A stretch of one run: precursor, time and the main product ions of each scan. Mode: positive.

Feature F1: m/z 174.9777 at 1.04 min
97.961|0.293  120.951|0.306  124.976|0.064  128.020|0.242  137.142|0.115
138.951|0.414  139.953|0.274  140.958|0.236  146.973|0.248  148.944|0.280
154.984|0.293  156.961|1.000  158.970|0.210

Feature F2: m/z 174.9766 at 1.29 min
87.937|0.347  96.984|0.288  100.946|0.390  116.934|0.500  116.969|0.297
118.930|0.398  120.950|0.585  125.874|0.280  128.108|0.381  138.954|0.695
140.965|0.280  150.017|0.331  150.957|0.365  154.952|0.407  156.964|1.000
156.986|0.449  159.094|0.280  174.975|0.924

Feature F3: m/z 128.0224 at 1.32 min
116.935|1.000  117.523|0.296  118.926|0.722

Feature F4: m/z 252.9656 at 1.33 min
117.918|0.246  118.930|0.164  120.907|0.126  123.127|0.198  135.965|0.164
141.820|0.140  173.946|0.217  191.975|0.150  195.910|0.145  198.927|0.164
200.923|0.140  200.944|0.184  201.923|0.208  216.937|0.285  218.936|0.188
234.950|1.000  235.942|0.222  236.948|0.353

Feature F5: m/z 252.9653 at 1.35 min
128.982|0.304  138.900|0.352  152.049|0.400  152.951|0.272  158.969|0.288
178.934|0.488  183.928|0.296  184.958|0.336  194.886|0.384  198.924|0.680
199.923|0.288  205.890|0.376  208.937|0.328  210.924|0.320  216.934|1.000
222.942|0.272  234.947|0.920  235.946|0.344

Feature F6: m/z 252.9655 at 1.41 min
110.976|0.290  140.040|0.377  140.958|0.360  152.949|0.360  160.927|0.386
182.985|0.421  188.969|0.324  194.953|0.368  198.914|0.746  198.935|0.351
200.930|0.386  204.069|0.360  216.940|0.351  217.945|0.333  225.107|0.342
234.946|1.000  234.982|0.307  241.923|0.324

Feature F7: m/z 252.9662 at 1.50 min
116.965|0.196  124.072|0.307  134.941|0.369  139.970|0.246  158.929|0.207
173.843|0.251  177.102|0.084  191.939|0.257  198.911|0.168  198.936|1.000
215.884|0.179  216.944|0.419  217.945|0.307  234.951|0.542  235.949|0.101
237.085|0.089  252.965|0.196

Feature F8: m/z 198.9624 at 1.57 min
55.930|0.351  116.980|0.336  128.950|0.321  134.971|0.313  136.974|0.328
138.957|0.351  140.959|0.282  150.071|0.313  156.965|0.870  157.963|0.305
158.972|0.443  168.072|0.298  168.963|0.321  174.974|1.000  175.978|0.366
176.967|0.321  176.974|0.305  192.977|0.359

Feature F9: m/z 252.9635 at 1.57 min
72.014|0.218  99.957|0.287  113.935|0.170  122.970|0.202  136.100|0.292
138.964|0.239  154.984|0.170  156.972|0.229  165.898|0.277  175.996|0.186
182.934|0.261  196.036|0.186  198.932|0.468  216.946|0.521  234.948|1.000
236.904|0.170  236.950|0.223  242.918|0.229

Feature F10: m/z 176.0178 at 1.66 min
92.902|0.094  106.995|0.200  107.938|0.238  116.974|0.294  120.955|0.281
122.948|0.300  124.974|0.331  133.979|0.400  134.946|0.262  138.952|1.000
140.950|0.231  142.948|0.213  152.959|0.262  156.961|0.606  156.980|0.281
157.962|0.250  158.973|0.225

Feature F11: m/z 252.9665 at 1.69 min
97.065|0.320  101.949|0.328  105.069|0.375  115.019|0.281  135.945|0.281
150.999|0.250  158.929|0.320  173.021|0.375  174.987|0.359  178.913|0.250
180.918|0.281  198.928|1.000  200.925|0.328  213.842|0.273  216.944|0.578
234.948|0.625  234.970|0.297  235.940|0.281

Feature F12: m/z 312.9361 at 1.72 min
131.088|0.398  135.117|0.441  142.988|0.344  152.954|0.398  164.921|0.441
174.900|0.516  201.906|0.301  228.068|0.430  232.948|0.516  238.875|0.409
240.888|0.323  250.941|0.344  259.891|1.000  274.903|0.312  276.909|0.452
294.926|0.355  295.223|0.365  310.826|0.387

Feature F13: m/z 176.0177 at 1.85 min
56.028|0.278  92.898|0.383  95.900|0.217  107.049|0.104  108.046|0.426
108.130|0.104  119.017|0.296  120.943|0.669  120.957|0.565  122.944|0.235
138.952|1.000  139.008|0.435  140.959|0.339  156.962|0.913  157.964|0.426
159.798|0.174  159.964|0.339  174.114|0.304

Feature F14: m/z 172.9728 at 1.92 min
107.967|0.464  113.937|0.418  116.936|0.345  118.980|0.336  122.990|0.409
124.978|0.373  125.988|0.455  132.010|0.446  133.926|0.373  134.938|0.800
135.924|0.300  137.975|0.300  138.950|1.000  152.952|0.327  156.964|0.409
157.958|0.318  158.984|0.300  166.954|0.318

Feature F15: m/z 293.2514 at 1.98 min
116.928|0.433  132.046|0.495  137.982|0.464  154.932|0.206  158.896|0.443
160.136|1.000  162.940|0.608  170.028|0.619  171.888|0.330  186.931|0.526
218.954|0.320  226.929|0.371  228.885|0.526  235.903|0.351  236.876|0.299
245.896|0.237  252.914|0.412  254.909|0.258

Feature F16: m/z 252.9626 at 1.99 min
139.857|0.215  150.910|0.239  154.932|0.307  166.098|0.301  166.935|0.196
166.953|0.245  176.887|0.331  198.916|0.215  198.932|0.405  200.928|0.454
201.937|0.294  208.924|0.245  215.904|0.264  216.940|0.681  218.883|0.215
218.936|0.313  220.952|0.221  234.952|1.000

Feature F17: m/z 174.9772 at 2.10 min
101.012|0.352  106.991|0.280  109.030|0.312  116.974|0.296  120.966|0.296
125.003|0.296  128.961|0.328  133.981|0.456  135.930|0.320  138.955|0.560
139.006|0.384  140.106|0.256  140.963|0.344  154.991|0.304  156.962|1.000
157.962|0.416  158.958|0.320  174.976|0.872

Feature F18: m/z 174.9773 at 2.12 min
95.087|0.308  120.940|0.323  122.953|0.406  128.000|0.301  129.962|0.308
130.010|0.391  131.930|0.316  133.002|0.346  133.977|0.346  138.954|0.662
140.970|0.293  149.012|0.414  152.949|0.331  155.984|0.338  156.928|0.353
156.962|1.000  158.959|0.301  173.130|0.346

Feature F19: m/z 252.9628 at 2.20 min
109.099|0.360  116.928|0.252  122.970|0.306  136.944|0.414  138.961|0.315
157.936|0.396  165.898|0.396  173.927|0.279  174.981|0.667  195.902|0.315
198.929|1.000  199.921|0.315  216.941|0.685  217.948|0.541  231.931|0.261
232.874|0.270  234.954|0.729  236.954|0.342

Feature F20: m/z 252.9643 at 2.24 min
128.911|0.207  138.968|0.281  147.911|0.262  147.950|0.317  177.062|0.268
179.104|0.287  184.969|0.256  198.932|0.902  199.917|0.262  200.951|0.213
216.940|1.000  217.936|0.232  218.937|0.219  231.928|0.274  234.951|0.933
235.931|0.238  236.944|0.408  237.768|0.232

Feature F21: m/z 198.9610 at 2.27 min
96.935|0.430  106.956|0.634  106.993|0.484  114.946|0.419  116.937|0.484
122.937|0.441  124.951|0.419  134.960|0.764  137.968|0.462  138.953|0.419
139.948|0.419  140.967|0.527  158.964|0.709  170.955|0.462  174.973|1.000
175.991|0.591  180.955|0.527  194.997|0.570

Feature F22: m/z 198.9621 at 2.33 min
105.952|0.408  106.991|0.292  114.953|0.279  120.937|0.354  120.952|0.320
122.946|0.510  134.941|0.265  136.946|0.374  138.953|0.585  145.954|0.320
156.962|1.000  158.972|0.299  171.034|0.340  172.978|0.299  174.973|0.891
175.978|0.320  180.950|0.279  189.101|0.286

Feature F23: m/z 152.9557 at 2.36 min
92.858|0.468  106.993|0.138  109.076|0.394  110.974|0.394  114.942|0.489
116.933|1.000  124.003|0.298  124.085|0.330  130.978|0.542  134.940|0.606

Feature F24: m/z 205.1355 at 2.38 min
98.988|0.511  104.960|0.611  117.955|0.378  120.952|1.000  128.975|0.478
132.062|0.400  137.964|0.567  138.966|0.656  146.075|0.456  146.971|0.456
156.975|0.378  161.028|0.456  164.972|0.456  174.942|0.467  177.967|0.633
180.921|0.511  191.900|0.400  195.922|0.444

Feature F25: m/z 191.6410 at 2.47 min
103.956|0.540  107.961|0.263  108.081|0.605  112.010|0.566  113.962|1.000
121.970|0.381  125.990|0.474  126.944|0.540  129.063|0.750  134.941|0.447
135.935|0.434  139.984|0.658  140.977|0.724  144.960|0.487  150.092|0.553
156.962|0.342  158.971|0.592  172.981|0.474

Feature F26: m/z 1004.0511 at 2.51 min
489.792|0.105  733.864|0.070  749.698|0.099  789.151|0.088  873.421|0.152
875.540|0.094  883.307|0.053  886.895|0.228  895.922|0.187  943.996|1.000
944.991|0.152  949.290|0.058

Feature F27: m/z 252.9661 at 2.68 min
112.968|0.330  156.973|0.495  176.895|0.423  177.905|0.361  178.918|0.536
183.907|0.361  198.929|1.000  199.914|0.309  200.063|0.299  200.939|0.897
201.937|0.495  204.943|0.371  216.897|0.361  216.936|0.680  218.944|0.443
234.941|0.567  235.949|0.392  250.943|0.454

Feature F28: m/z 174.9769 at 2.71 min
90.903|0.305  110.010|0.250  118.926|0.281  120.922|0.297  120.941|0.352
122.953|0.352  132.896|0.250  133.977|0.328  134.939|0.430  136.972|0.227
138.950|1.000  140.961|0.289  148.949|0.273  152.949|0.250  156.962|0.844
156.981|0.500  158.970|0.703  170.964|0.211

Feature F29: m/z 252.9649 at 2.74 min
129.024|0.257  137.065|0.351  153.916|0.385  158.927|0.243  160.897|0.284
165.960|0.297  192.938|0.304  196.909|0.318  198.931|1.000  199.917|0.351
199.937|0.257  204.127|0.263  204.932|0.263  212.909|0.243  216.921|0.257
216.942|0.344  234.956|0.541  235.949|0.480

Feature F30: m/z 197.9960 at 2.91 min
96.943|0.234  116.978|0.462  118.933|0.251  120.938|0.146  121.100|0.228
136.925|0.281  138.950|0.597  140.961|0.211  145.100|0.298  146.077|0.246
154.954|0.298  156.962|1.000  158.972|0.263  162.938|0.263  174.972|0.766
176.983|0.211  178.115|0.257  192.988|0.281

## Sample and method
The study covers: Acropora, Porites
Mass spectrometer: maXis
Sample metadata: transect sample: C; material: coral or algae tissue disc; setting: Flint island; method: maXis qTOF positive mode; extract: 70% methanol
Title: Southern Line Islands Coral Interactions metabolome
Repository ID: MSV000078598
